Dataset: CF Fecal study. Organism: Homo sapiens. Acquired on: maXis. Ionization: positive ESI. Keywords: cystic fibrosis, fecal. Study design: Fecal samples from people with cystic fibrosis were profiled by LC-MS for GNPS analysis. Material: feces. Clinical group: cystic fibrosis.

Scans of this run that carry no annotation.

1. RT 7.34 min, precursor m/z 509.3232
123.1186 (6)
135.1172 (6)
149.1310 (6)
155.0101 (6)
173.0179 (8)
175.1474 (6)
184.0746 (9)
339.2884 (100)
340.2937 (10)
509.3224 (11)

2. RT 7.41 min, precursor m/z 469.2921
98.9846 (22)
155.0105 (100)
173.0212 (21)
189.1644 (9)
205.1574 (16)
229.0458 (46)
297.2788 (9)
395.2563 (6)
437.3433 (6)
469.2908 (15)

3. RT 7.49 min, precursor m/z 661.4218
343.1619 (58)
345.1608 (21)
347.1582 (27)
361.1750 (100)
362.1781 (20)
363.1729 (51)
364.1732 (16)
365.1338 (20)
365.1666 (33)
367.2784 (30)

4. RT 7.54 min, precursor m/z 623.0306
321.2419 (55)
322.2401 (51)
329.9575 (34)
413.9728 (38)
415.9715 (29)
455.9861 (52)
475.9932 (32)
477.9870 (39)
540.0013 (78)
623.0303 (100)

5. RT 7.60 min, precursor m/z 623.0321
134.0603 (15)
321.2391 (100)
322.2430 (53)
393.9708 (16)
413.9765 (11)
475.9913 (13)
477.9896 (13)
540.0041 (25)
558.0188 (12)
623.0321 (35)

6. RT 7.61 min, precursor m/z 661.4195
249.0527 (7)
251.0531 (8)
325.1543 (8)
343.1632 (20)
345.1635 (12)
361.1776 (100)
362.1824 (19)
363.1765 (54)
364.1745 (14)
365.1678 (14)

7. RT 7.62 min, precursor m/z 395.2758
123.1194 (4)
132.1005 (4)
161.1325 (7)
353.1705 (5)
354.1721 (6)
359.1597 (4)
361.1807 (7)
375.1435 (5)
393.2943 (9)
395.2749 (100)

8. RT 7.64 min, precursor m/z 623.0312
290.9314 (34)
321.2408 (82)
322.2415 (43)
413.9804 (33)
415.9763 (32)
455.9871 (32)
475.9932 (59)
477.9875 (29)
540.0074 (64)
623.0299 (100)

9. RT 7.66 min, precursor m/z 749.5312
184.0719 (4)
317.2084 (100)
318.2093 (17)
319.2220 (10)
321.2360 (13)
455.3123 (11)
456.3137 (8)

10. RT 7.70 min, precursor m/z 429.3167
255.2146 (6)
271.2077 (5)
274.9592 (4)
310.3102 (87)
310.3666 (5)
311.3129 (9)
427.3425 (6)
429.3183 (100)

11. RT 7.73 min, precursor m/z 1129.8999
149.1321 (7)
195.1382 (6)
323.2739 (8)
341.2845 (19)
359.2967 (100)
360.2981 (36)
735.5927 (11)
753.6046 (47)
754.6069 (32)
755.6088 (9)

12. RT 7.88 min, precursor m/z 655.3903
245.0514 (11)
263.0609 (16)
275.0635 (29)
277.0594 (12)
359.1559 (100)
360.1576 (30)
361.1540 (64)
362.1541 (14)
363.1505 (20)
655.3929 (20)

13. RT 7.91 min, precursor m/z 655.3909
247.0529 (9)
275.0612 (10)
341.1425 (11)
359.1557 (100)
360.1586 (23)
361.1518 (46)
362.1537 (17)
363.1504 (12)
653.3870 (18)
655.3906 (29)

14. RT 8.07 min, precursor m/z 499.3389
405.2226 (5)
499.3391 (100)

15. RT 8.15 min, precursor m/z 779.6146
323.2548 (48)
324.2579 (8)
479.3495 (100)
480.3513 (32)
481.3566 (6)

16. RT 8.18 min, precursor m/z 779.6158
323.2535 (69)
324.2597 (9)
325.2580 (6)
389.2550 (5)
478.7462 (7)
479.3507 (100)
480.3523 (39)
481.3593 (9)
497.3547 (5)
777.5237 (5)

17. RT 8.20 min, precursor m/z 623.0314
323.2556 (100)
393.9688 (21)
413.9765 (26)
415.9713 (27)
455.9846 (28)
477.9861 (25)
540.0073 (70)
558.0137 (27)
620.4138 (22)
623.0306 (67)

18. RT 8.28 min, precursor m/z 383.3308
131.0838 (49)
135.0998 (48)
163.1514 (73)
165.1287 (77)
191.1774 (77)
220.1745 (46)
338.3406 (100)
365.3204 (64)
369.1251 (58)
383.3262 (72)

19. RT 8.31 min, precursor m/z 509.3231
98.9844 (32)
104.1062 (7)
135.1146 (4)
155.0114 (100)
173.0216 (18)
229.0468 (39)
247.0596 (16)
263.2696 (7)
319.2956 (4)
509.3210 (20)

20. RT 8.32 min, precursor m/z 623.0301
125.9888 (24)
323.2545 (39)
331.9486 (34)
333.9510 (25)
351.9654 (29)
393.9664 (37)
477.9884 (30)
540.0056 (85)
558.0164 (39)
623.0277 (100)

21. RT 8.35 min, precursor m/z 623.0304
134.0607 (68)
291.9388 (23)
331.9508 (27)
393.9718 (48)
415.9714 (24)
475.9926 (26)
477.9899 (55)
540.0046 (48)
558.0272 (34)
623.0314 (100)

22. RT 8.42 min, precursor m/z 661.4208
343.1612 (19)
361.1730 (30)
363.1692 (13)
379.1823 (100)
380.1845 (16)
381.1795 (48)
382.1824 (17)
383.1779 (34)
659.4227 (69)
661.4194 (52)

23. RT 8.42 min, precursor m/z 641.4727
220.0394 (7)
238.0478 (6)
274.0773 (5)
321.2388 (7)
339.2910 (6)
343.2206 (100)
344.2241 (31)
345.2131 (7)
361.2379 (10)
621.4794 (10)

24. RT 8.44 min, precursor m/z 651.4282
299.1152 (4)
350.2606 (4)
351.1707 (4)
353.1787 (21)
354.1768 (7)
369.1779 (9)
370.1882 (8)
371.1888 (100)
372.1913 (22)
651.4283 (90)

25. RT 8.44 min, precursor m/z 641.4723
122.0568 (7)
135.1140 (6)
220.0355 (8)
238.0495 (8)
274.0665 (10)
343.2222 (100)
344.2253 (12)
345.2058 (13)
621.4623 (9)
641.4642 (6)

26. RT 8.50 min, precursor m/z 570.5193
177.0526 (8)
182.1520 (12)
200.1642 (72)
201.1668 (18)
271.2383 (5)
354.3371 (11)
357.2764 (9)
428.4179 (6)
568.4429 (7)
570.5200 (100)

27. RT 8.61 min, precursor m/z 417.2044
241.1007 (8)
297.1637 (74)
298.1673 (17)
299.1629 (27)
325.1577 (15)
326.1624 (8)
343.1682 (39)
345.1662 (12)
399.1965 (12)
417.2059 (100)

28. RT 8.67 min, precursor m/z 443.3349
107.0833 (5)
145.0989 (7)
147.1246 (6)
159.1126 (8)
165.0926 (13)
175.1480 (7)
357.2778 (16)
358.2834 (9)
423.3608 (7)
443.3323 (100)

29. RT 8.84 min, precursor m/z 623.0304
269.9343 (30)
290.9191 (32)
331.9553 (37)
393.9745 (50)
455.9842 (33)
475.9969 (61)
477.9828 (39)
540.0068 (75)
558.0210 (35)
623.0322 (100)

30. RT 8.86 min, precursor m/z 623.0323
149.1302 (10)
341.1447 (41)
342.1480 (19)
343.1410 (100)
344.1427 (37)
345.1414 (45)
455.9879 (10)
540.0030 (13)
558.0160 (11)
623.0305 (24)

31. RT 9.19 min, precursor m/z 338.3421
109.1010 (5)
150.0936 (6)
152.1078 (8)
195.0883 (12)
224.1280 (91)
225.1320 (17)
336.2526 (100)

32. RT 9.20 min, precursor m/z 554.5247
156.1380 (88)
157.1431 (4)
252.2663 (5)
271.2773 (4)
299.1940 (7)
327.2000 (4)
439.4285 (6)
440.4401 (4)
456.4444 (13)
554.5238 (100)

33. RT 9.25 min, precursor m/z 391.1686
120.0793 (4)
171.0210 (6)
173.0031 (4)
185.0021 (4)
188.0255 (4)
189.0348 (4)
199.0204 (4)
213.0490 (4)
223.0512 (4)
391.1697 (100)

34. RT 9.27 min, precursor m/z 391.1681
142.9908 (7)
183.0260 (6)
185.0053 (6)
197.0068 (7)
198.0056 (5)
199.0182 (6)
257.0399 (5)
307.1315 (6)
375.3257 (11)
391.1688 (100)

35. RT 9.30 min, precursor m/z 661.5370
304.2605 (57)
305.2614 (27)
345.1750 (22)
347.1695 (12)
379.2790 (100)
380.2837 (21)
419.2146 (13)
421.2088 (21)
422.2121 (17)
661.5358 (37)

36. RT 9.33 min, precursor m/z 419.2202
299.1795 (90)
300.1825 (20)
301.1780 (33)
309.0767 (28)
327.1754 (32)
329.1738 (12)
345.1845 (57)
347.1844 (32)
365.1384 (13)
419.2213 (100)

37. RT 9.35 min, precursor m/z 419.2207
299.1796 (92)
300.1812 (24)
301.1784 (38)
309.0752 (45)
327.1746 (36)
345.1846 (56)
347.1808 (24)
365.1367 (19)
401.2082 (20)
419.2209 (100)

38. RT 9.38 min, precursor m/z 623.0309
331.9536 (30)
332.9356 (29)
351.9582 (29)
353.9513 (26)
393.9687 (52)
457.9750 (27)
475.9897 (62)
477.9905 (38)
540.0059 (100)
623.0315 (96)

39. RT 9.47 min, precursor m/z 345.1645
145.0061 (6)
147.0044 (5)
159.0235 (4)
297.1639 (29)
298.1688 (10)
299.1611 (16)
325.1576 (13)
327.1557 (7)
343.1686 (100)
345.1673 (67)

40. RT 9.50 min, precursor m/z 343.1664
145.0074 (5)
159.0218 (9)
173.0390 (5)
215.0871 (5)
227.0828 (5)
241.1001 (6)
297.1640 (26)
299.1604 (16)
325.1581 (12)
343.1686 (100)

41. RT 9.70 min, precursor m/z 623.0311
289.9428 (23)
343.1590 (100)
344.1645 (23)
345.1570 (38)
413.9720 (21)
475.9952 (24)
477.9904 (35)
540.0051 (61)
558.0121 (23)
623.0280 (75)

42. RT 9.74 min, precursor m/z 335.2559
140.9880 (3)
335.2563 (100)

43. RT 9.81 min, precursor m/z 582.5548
98.9830 (8)
155.0099 (9)
184.1703 (97)
185.1741 (16)
298.3094 (6)
383.3841 (7)
397.3686 (21)
477.3320 (7)
580.5304 (12)
582.5558 (100)

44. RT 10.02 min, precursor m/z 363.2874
363.2870 (100)

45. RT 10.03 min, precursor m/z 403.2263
177.0138 (8)
189.0343 (9)
203.0497 (8)
299.1753 (9)
313.1922 (8)
329.1895 (35)
330.1940 (13)
331.1913 (15)
357.1773 (8)
403.2251 (100)

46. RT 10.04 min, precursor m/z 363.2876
363.1704 (4)
363.2861 (100)
363.3680 (7)

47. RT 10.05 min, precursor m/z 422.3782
111.0416 (6)
153.0580 (5)
195.0993 (4)
209.1163 (19)
210.1249 (4)
237.1117 (15)
255.1269 (5)
293.1763 (7)
367.2512 (6)
422.3775 (100)

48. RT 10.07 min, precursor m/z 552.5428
113.0957 (7)
170.1542 (55)
171.1539 (9)
184.1698 (14)
270.2747 (7)
366.3688 (8)
495.3769 (8)
534.5204 (21)
550.6337 (9)
552.5446 (100)

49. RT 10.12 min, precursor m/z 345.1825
145.0075 (8)
159.0221 (13)
187.0559 (8)
297.1607 (8)
299.1783 (32)
300.1812 (12)
301.1799 (12)
327.1736 (22)
329.1746 (13)
345.1841 (100)

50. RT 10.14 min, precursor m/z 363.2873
363.1620 (1)
363.2868 (100)

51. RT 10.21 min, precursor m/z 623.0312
287.9455 (38)
331.9525 (33)
351.9550 (40)
413.9769 (43)
455.9869 (37)
475.9901 (37)
477.9905 (55)
540.0038 (100)
558.0060 (73)
623.0289 (82)

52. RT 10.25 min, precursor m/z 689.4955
327.2249 (2)
337.2721 (4)
353.2314 (24)
354.2314 (4)
405.2249 (2)
409.1007 (2)
409.2534 (14)
410.2563 (4)
687.4750 (3)
689.4943 (100)

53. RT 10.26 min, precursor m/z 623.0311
331.9530 (33)
393.9701 (47)
413.9739 (28)
415.9666 (26)
455.9908 (48)
475.9936 (38)
477.9852 (48)
540.0043 (91)
558.0117 (34)
623.0308 (100)

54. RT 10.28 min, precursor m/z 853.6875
377.2988 (4)
381.2988 (32)
382.2986 (5)
495.3797 (100)
496.3829 (41)
497.3879 (8)

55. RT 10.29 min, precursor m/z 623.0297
148.0532 (29)
270.0030 (26)
290.9250 (36)
393.9680 (64)
413.9749 (44)
455.9835 (31)
477.9889 (41)
540.0037 (84)
558.0164 (46)
623.0295 (100)

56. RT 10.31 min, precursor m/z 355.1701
147.1176 (6)
158.9932 (6)
173.0368 (8)
199.0542 (6)
199.1460 (6)
205.0257 (8)
213.0689 (7)
295.1465 (9)
336.2946 (6)
355.1691 (100)

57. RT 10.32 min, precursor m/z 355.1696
109.1010 (5)
158.9919 (5)
163.0174 (5)
187.0549 (5)
191.0134 (6)
199.0518 (8)
213.0684 (5)
295.1453 (6)
335.2970 (5)
355.1697 (100)

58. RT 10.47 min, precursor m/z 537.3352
149.0590 (10)
252.2686 (9)
264.2681 (100)
265.2732 (18)
495.3768 (43)
496.3793 (25)
503.4968 (10)
520.5088 (42)
521.5117 (13)
537.3361 (12)

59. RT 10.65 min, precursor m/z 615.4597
140.0673 (7)
142.0992 (7)
144.0780 (5)
149.1294 (8)
269.1109 (4)
335.2233 (6)
337.2341 (28)
338.2392 (8)
613.5155 (29)
615.4580 (100)

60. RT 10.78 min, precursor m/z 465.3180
165.0899 (16)
463.3044 (26)
465.3198 (100)

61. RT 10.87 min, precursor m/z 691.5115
184.0748 (2)
282.2816 (2)
339.2893 (2)
353.2306 (14)
354.2289 (2)
409.2554 (10)
410.2581 (2)
526.4845 (2)
689.4949 (6)
691.5109 (100)

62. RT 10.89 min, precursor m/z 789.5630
184.0732 (8)
357.2789 (2)
358.2834 (3)
397.2719 (10)
398.2786 (2)
415.2817 (10)
416.2811 (3)
768.5858 (2)
786.5875 (2)
789.5637 (100)

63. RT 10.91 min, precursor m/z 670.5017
157.1006 (9)
163.1144 (18)
165.0900 (34)
175.1128 (15)
247.1691 (10)
279.2318 (11)
355.2589 (15)
373.2795 (7)
429.3727 (100)
430.3787 (38)

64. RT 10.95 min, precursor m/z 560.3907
181.1236 (9)
197.0818 (9)
199.0990 (7)
259.1163 (7)
264.2697 (12)
277.1336 (6)
448.2682 (21)
546.5239 (11)
558.3766 (31)
560.3901 (100)

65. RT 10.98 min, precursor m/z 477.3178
184.9795 (9)
217.0794 (11)
228.2319 (20)
256.2614 (29)
308.3299 (12)
312.3272 (8)
477.3170 (100)

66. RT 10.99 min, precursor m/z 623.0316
290.9282 (30)
293.2849 (31)
393.9745 (46)
413.9744 (28)
415.9724 (41)
455.9865 (68)
475.9913 (40)
477.9909 (67)
540.0056 (100)
623.0328 (93)

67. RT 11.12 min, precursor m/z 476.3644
256.2556 (6)
362.2318 (5)
474.3548 (100)
476.3591 (9)

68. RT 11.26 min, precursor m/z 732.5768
184.0733 (36)
215.1800 (14)
229.1579 (10)
321.2564 (19)
339.2690 (26)
414.3012 (100)
415.3028 (43)
432.3100 (20)
714.5630 (12)
732.5709 (10)

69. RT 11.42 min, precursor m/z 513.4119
201.1828 (1)
219.1794 (2)
282.3121 (3)
492.5392 (1)
493.5562 (3)
498.4249 (1)
510.5605 (16)
511.3773 (2)
511.5601 (16)
513.4116 (100)

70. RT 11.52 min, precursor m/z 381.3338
247.2407 (4)
381.3335 (100)

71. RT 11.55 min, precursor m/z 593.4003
139.0729 (14)
149.0594 (14)
213.0741 (14)
297.2769 (12)
334.2428 (23)
352.2513 (35)
366.2641 (13)
591.3856 (42)
591.4753 (19)
593.4014 (100)

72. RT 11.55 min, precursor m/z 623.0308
289.9401 (21)
329.9576 (24)
331.9589 (28)
333.9511 (25)
393.9648 (23)
413.9731 (32)
457.9886 (24)
475.9875 (26)
540.0065 (61)
623.0294 (100)

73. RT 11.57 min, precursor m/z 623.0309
264.2688 (46)
290.9265 (42)
413.9761 (39)
455.9875 (49)
475.9931 (43)
477.9880 (43)
540.0074 (86)
558.0166 (46)
604.6017 (36)
623.0294 (100)

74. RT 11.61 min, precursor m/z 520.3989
121.1000 (5)
191.1044 (7)
193.1191 (4)
232.1338 (6)
250.1425 (35)
251.1459 (5)
278.1379 (9)
296.1498 (4)
408.2709 (5)
520.3975 (100)

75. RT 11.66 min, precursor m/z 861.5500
163.1127 (27)
415.1749 (100)
416.1773 (30)
471.2376 (90)
527.2994 (99)
528.3005 (29)
637.3006 (36)
693.3635 (48)
694.3648 (29)
749.4266 (37)

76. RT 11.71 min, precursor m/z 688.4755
244.1331 (13)
251.0930 (25)
269.1015 (14)
309.2578 (20)
355.2617 (41)
373.2738 (36)
516.3273 (19)
655.5319 (30)
686.4574 (24)
688.4742 (100)

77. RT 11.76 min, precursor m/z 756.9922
184.0738 (100)
696.5899 (6)

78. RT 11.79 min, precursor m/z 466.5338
465.4240 (6)
466.5344 (100)

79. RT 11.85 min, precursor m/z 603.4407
193.1145 (13)
378.1889 (19)
488.2983 (13)
489.2986 (14)
490.3202 (20)
491.3184 (22)
600.4211 (34)
601.4310 (36)
601.5064 (24)
603.4410 (100)

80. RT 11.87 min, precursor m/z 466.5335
466.2802 (5)
466.5335 (100)

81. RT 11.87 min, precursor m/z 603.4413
124.0863 (14)
343.1700 (14)
378.1909 (23)
490.3182 (59)
599.4592 (15)
600.4650 (62)
601.4238 (45)
601.4671 (26)
601.5169 (29)
603.4400 (100)

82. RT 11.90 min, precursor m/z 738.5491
184.0721 (28)
313.2722 (6)
734.5579 (6)
735.4465 (9)
735.5149 (8)
735.5674 (7)
736.4418 (5)
736.4987 (7)
736.5656 (7)
738.5496 (100)

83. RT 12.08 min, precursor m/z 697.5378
200.1180 (5)
323.2565 (15)
324.2633 (5)
339.2741 (7)
340.2752 (5)
414.2991 (28)
415.3016 (20)
459.3185 (5)
682.5749 (5)
697.5369 (100)

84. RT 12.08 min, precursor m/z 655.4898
124.0879 (14)
149.1319 (9)
201.1590 (7)
265.2497 (6)
283.2655 (8)
337.2723 (6)
357.2776 (31)
358.2833 (12)
653.4973 (10)
655.4916 (100)

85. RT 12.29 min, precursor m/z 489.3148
199.0547 (14)
200.0601 (25)
267.1136 (11)
286.2425 (8)
313.2705 (17)
321.1614 (9)
459.3029 (21)
460.3088 (9)
461.3023 (9)
489.3144 (100)

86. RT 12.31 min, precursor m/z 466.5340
242.2528 (5)
466.5328 (100)

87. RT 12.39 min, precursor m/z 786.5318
123.0920 (15)
124.0871 (100)
125.0861 (13)

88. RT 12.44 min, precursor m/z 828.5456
124.0878 (9)
126.0744 (8)
148.0846 (7)
162.1042 (9)
164.1217 (12)
165.1140 (60)
166.0982 (100)
167.1015 (15)
167.1318 (7)
168.1029 (8)

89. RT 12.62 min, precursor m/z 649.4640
195.0623 (14)
213.0749 (26)
337.2713 (26)
339.2928 (12)
535.3080 (13)
537.3417 (13)
615.4929 (16)
617.5183 (14)
647.4531 (49)
649.4659 (100)

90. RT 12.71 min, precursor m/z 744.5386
205.0851 (9)
244.1341 (10)
290.1385 (14)
308.1511 (31)
460.2656 (12)
572.3929 (19)
573.3952 (12)
684.5170 (21)
742.5234 (15)
744.5404 (100)

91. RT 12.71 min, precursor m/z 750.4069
251.0919 (8)
693.3497 (10)
695.3354 (7)
709.3810 (100)
710.3851 (55)
711.3813 (52)
712.3831 (20)
713.3831 (7)
747.5048 (20)
748.5232 (11)

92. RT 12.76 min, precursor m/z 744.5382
223.0983 (7)
244.1322 (9)
251.0901 (20)
308.1529 (13)
572.3885 (12)
632.4156 (18)
633.4103 (9)
684.5209 (17)
742.5266 (18)
744.5375 (100)

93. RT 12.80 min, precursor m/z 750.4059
251.0910 (7)
693.3463 (5)
709.3794 (100)
710.3815 (40)
711.3787 (43)
712.3833 (17)
748.5162 (10)

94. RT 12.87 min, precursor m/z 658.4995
225.0753 (18)
308.2553 (10)
434.2520 (12)
435.2523 (8)
544.3543 (9)
546.3747 (23)
547.3738 (10)
655.4879 (10)
656.4853 (26)
658.5015 (100)

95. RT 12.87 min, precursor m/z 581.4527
225.0794 (5)
282.2846 (8)
283.2632 (8)
297.2800 (8)
581.4528 (100)

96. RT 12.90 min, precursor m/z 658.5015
101.0707 (12)
225.0764 (12)
355.2644 (8)
434.2536 (10)
435.2534 (9)
546.3742 (13)
547.3795 (11)
655.4933 (14)
656.4969 (12)
658.5027 (100)

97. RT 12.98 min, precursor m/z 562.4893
264.2664 (52)
265.2613 (16)
515.3255 (17)
544.5153 (10)
559.3920 (15)
559.5229 (37)
560.3754 (20)
560.5304 (16)
562.4865 (100)

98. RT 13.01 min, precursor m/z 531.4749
501.3999 (4)
529.4586 (69)
529.5441 (15)
531.4750 (100)

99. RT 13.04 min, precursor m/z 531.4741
529.4599 (43)
529.5446 (23)
531.4720 (100)

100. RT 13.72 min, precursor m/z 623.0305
331.9562 (33)
351.9641 (38)
353.9521 (31)
415.9718 (51)
475.9924 (67)
477.9886 (39)
540.0065 (100)
541.0054 (33)
558.0157 (68)
623.0330 (90)
